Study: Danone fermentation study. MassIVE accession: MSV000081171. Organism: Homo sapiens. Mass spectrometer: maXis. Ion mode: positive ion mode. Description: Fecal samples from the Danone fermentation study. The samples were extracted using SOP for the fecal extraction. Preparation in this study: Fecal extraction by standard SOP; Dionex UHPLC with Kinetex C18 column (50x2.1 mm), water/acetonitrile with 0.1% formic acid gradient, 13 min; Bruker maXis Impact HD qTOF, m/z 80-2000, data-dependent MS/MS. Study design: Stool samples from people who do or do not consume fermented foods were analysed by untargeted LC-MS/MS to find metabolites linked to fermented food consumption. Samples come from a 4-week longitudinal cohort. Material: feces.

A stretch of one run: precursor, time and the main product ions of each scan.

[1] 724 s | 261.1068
strong (>30%): 123.0759 137.0931 150.9818 160.9771 177.0646 181.9540 185.0676 189.1246 239.8985 254.8099

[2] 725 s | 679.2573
strong (>30%): 337.1049 365.1348
medium (5-30%): 233.0770 338.1171 366.1414 571.3221 585.1658 630.0692
weak (<5%): 367.1375 451.0684

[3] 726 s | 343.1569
strong (>30%): 163.0749
medium (5-30%): 105.0326 164.0759 283.0234
weak (<5%): 132.9780 149.0570 165.0815 252.0669 267.0337 324.9043

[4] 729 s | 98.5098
strong (>30%): 87.0027 96.0078
medium (5-30%): 81.0286 87.0354

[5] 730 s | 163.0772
strong (>30%): 105.0326 163.0753
medium (5-30%): 104.9890 137.0093 140.0310 144.9929
weak (<5%): 80.9456 95.0461 135.0916

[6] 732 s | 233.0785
strong (>30%): 233.0794
medium (5-30%): 204.9450 211.9401
weak (<5%): 144.9618 145.0132 194.9307 201.9235 218.0702 221.0743 223.9047

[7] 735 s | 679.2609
strong (>30%): 337.1040 365.1345
medium (5-30%): 163.0734 338.1085 366.1337
weak (<5%): 264.9123 283.0285 459.1750 505.2483 548.9816

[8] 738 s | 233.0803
strong (>30%): 233.0773
medium (5-30%): 105.0342
weak (<5%): 127.9758 147.0030 152.9009 197.0081 208.9853 210.9300 211.9408 218.0712

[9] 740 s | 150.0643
strong (>30%): 105.0304 150.0643
medium (5-30%): 83.0460 89.9491 95.0460 109.9906 120.9854 139.9837 140.9492 146.0294

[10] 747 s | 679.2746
strong (>30%): 337.1048 365.1348
medium (5-30%): 338.1086 366.1381 367.1418
weak (<5%): 307.2965 334.0972 352.8158 400.9805 522.5673

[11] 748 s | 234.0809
strong (>30%): 193.9331 211.9374 234.0783
medium (5-30%): 133.1026 146.0598 184.9611 186.9368 206.9317 206.9931 231.9929

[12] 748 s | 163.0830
strong (>30%): 105.0330
medium (5-30%): 84.9568 106.0366 107.0394 116.9510 123.0444 137.0099 139.9839 143.9936

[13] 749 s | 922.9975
strong (>30%): 677.9741 789.9866 923.0085
medium (5-30%): 247.9351 319.9327 321.9353 341.9394 565.9603 678.9721 790.9917

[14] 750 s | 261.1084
strong (>30%): 261.1108
medium (5-30%): 130.9994 133.1005 219.0278 220.0819 225.9898 235.9532 237.0692 243.1357 249.0524

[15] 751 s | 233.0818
strong (>30%): 105.0330 197.0130 209.0667 211.9410 215.0229
medium (5-30%): 113.9616 160.9878 191.0680 218.0730 229.1265

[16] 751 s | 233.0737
strong (>30%): 105.0310 178.9972 218.0671
medium (5-30%): 98.9830 172.9799 175.0014 189.0962 204.9732 208.9575 215.0221

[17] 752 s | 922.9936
strong (>30%): 565.9609 677.9730 789.9918
medium (5-30%): 247.9299 250.9055 319.9341 320.9119 321.9284 453.9484 545.9583

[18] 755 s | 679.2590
strong (>30%): 337.1032 365.1335
medium (5-30%): 338.1054 366.1357 367.1406 474.9865
weak (<5%): 306.0668 600.2535 607.9747 662.3078

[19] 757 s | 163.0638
strong (>30%): 105.0313
medium (5-30%): 83.0842 95.0481 102.0609 116.9491 116.9672 118.9158 139.0557

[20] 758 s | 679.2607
strong (>30%): 337.1053 365.1362
medium (5-30%): 338.1039 366.1379 614.0920
weak (<5%): 367.0722 495.9666 512.0170 591.7846 640.7200

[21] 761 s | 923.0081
strong (>30%): 677.9749 789.9869 923.0131
medium (5-30%): 175.9869 247.9350 321.9292 341.9362 453.9481 565.9620 790.9884

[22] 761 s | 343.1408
strong (>30%): 163.0743
medium (5-30%): 105.0323 149.0578 164.0800
weak (<5%): 106.0372 221.9805 253.9858 283.0245 284.0230 306.0339

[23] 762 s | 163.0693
strong (>30%): 105.0310
medium (5-30%): 77.0350 97.9678 114.9640 119.0889 119.9599 134.9641 139.9818 143.9978

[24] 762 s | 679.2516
strong (>30%): 337.1065 365.1351
medium (5-30%): 338.0986 366.1388 367.1404 493.8739
weak (<5%): 365.0908 366.0874 480.2142 542.3726

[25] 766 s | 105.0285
strong (>30%): 105.0311
medium (5-30%): 77.0374 95.0498

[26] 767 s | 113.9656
strong (>30%): 90.9460 113.9635
medium (5-30%): 100.9410 108.9556
weak (<5%): 91.9449

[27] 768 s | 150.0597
strong (>30%): 105.0320 150.0630
medium (5-30%): 77.0411 105.0659 106.0343 128.0195
weak (<5%): 86.9897

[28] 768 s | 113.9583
strong (>30%): 90.9456 108.9559 113.9621
medium (5-30%): 91.9522 100.9417

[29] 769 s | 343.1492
strong (>30%): 163.0753
medium (5-30%): 105.0328 164.0799
weak (<5%): 106.0372 149.0576 163.9786 234.0837 244.9207 284.0488 336.8207

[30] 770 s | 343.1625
strong (>30%): 163.0752
medium (5-30%): 105.0327 106.0370 164.0810
weak (<5%): 77.0378 89.1231 104.8520 165.0057 310.8993 318.3824

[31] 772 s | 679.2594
strong (>30%): 337.1069 365.1361 366.1400
medium (5-30%): 139.0545 149.0590 296.6749 366.0226 367.1400 392.0358 403.2324

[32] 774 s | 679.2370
strong (>30%): 337.1031 365.1396
medium (5-30%): 338.1132 365.0867 366.1389
weak (<5%): 149.0568 183.1030 365.0503 615.8438 633.6252

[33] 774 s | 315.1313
strong (>30%): 149.0590
medium (5-30%): 105.0322 150.0623
weak (<5%): 102.0067 149.1323 244.0546 268.8840 303.3748

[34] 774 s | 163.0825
strong (>30%): 105.0322
medium (5-30%): 83.0831 131.9647 136.9265

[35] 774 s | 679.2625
strong (>30%): 337.1038 365.1341
medium (5-30%): 338.1039 366.1435
weak (<5%): 322.8020 365.0312 367.1393 486.7772 646.0145 647.7866

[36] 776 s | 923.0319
strong (>30%): 247.9322 677.9769 789.9913 790.9890
medium (5-30%): 229.9203 250.9130 319.9305 321.9289 433.9438 565.9661

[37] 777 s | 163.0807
strong (>30%): 105.0326
medium (5-30%): 106.0328 116.9592 135.0423 140.0059

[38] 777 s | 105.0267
strong (>30%): 77.0381 95.0462

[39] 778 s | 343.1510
strong (>30%): 163.0750
medium (5-30%): 105.0318 149.0593 164.0784 283.0269
weak (<5%): 216.0263 257.0142 288.8310 296.8966 341.2755

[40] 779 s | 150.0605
strong (>30%): 105.0323 150.0608
medium (5-30%): 106.0387 139.9823 147.0594
weak (<5%): 121.0242 146.9854

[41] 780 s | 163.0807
strong (>30%): 105.0319
medium (5-30%): 77.0374 95.0451 106.0379 118.9644 127.1076 139.9846 140.0095 140.0560 144.0684
